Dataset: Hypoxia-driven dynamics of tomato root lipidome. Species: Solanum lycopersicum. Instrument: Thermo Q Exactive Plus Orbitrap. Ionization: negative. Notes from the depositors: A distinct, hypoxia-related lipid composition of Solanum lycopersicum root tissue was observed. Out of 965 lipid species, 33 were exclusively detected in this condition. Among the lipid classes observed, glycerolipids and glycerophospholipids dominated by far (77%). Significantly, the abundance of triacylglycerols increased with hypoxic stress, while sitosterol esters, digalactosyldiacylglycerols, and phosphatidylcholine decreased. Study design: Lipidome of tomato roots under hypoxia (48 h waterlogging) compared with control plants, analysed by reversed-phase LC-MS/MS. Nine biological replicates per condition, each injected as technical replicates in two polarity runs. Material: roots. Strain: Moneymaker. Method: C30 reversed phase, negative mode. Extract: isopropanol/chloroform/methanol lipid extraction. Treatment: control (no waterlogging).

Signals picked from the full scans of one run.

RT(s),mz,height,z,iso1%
1753,249.0853,6.7e4,-,-
1753,179.0553,6.2e4,-,-
1753,125.0959,5.5e4,-,-
1754,255.8760,8.9e4,-,-
1754,180.8550,7.2e4,-,-
1756,201.0762,1.1e5,-,-
1758,146.9222,6.6e4,-,-
1759,211.8502,3.3e5,-,-
1759,249.0898,5.8e4,-,-
1761,208.8482,4.7e5,-,-
1761,288.8649,4.0e5,-,-
1761,284.8671,3.7e5,-,-
1761,258.8756,1.2e5,-,-
1762,256.8749,9.4e4,3,26
1764,289.8663,2.6e5,-,-
1766,823.7914,3.7e5,-,-
1766,292.8679,2.6e5,-,-
1766,257.8190,2.1e5,-,-
1766,174.8601,2.1e5,-,-
1766,255.8221,1.8e5,-,-
1766,182.8560,9.6e4,-,-
1766,259.8158,8.6e4,-,-
1766,257.8764,6.1e4,-,-
1766,260.8777,5.8e4,-,-
1767,184.8578,5.1e4,-,-
1772,311.2230,6.5e4,-,-
1775,232.9864,2.7e5,-,-
1775,131.0337,2.0e5,-,-
1777,211.8456,1.0e5,-,-
1777,252.8770,8.7e4,-,-
1780,113.0244,8.3e4,-,-
1782,214.8459,3.0e5,-,-
1782,176.8582,1.5e5,-,-
1784,178.8582,2.1e5,-,-
1784,182.8606,1.3e5,-,-
1784,196.8539,9.4e4,-,-
1784,179.8560,6.1e4,-,-
1784,190.8551,5.6e4,-,-
1785,180.8586,3.1e5,-,-
1785,113.0228,2.9e5,-,-
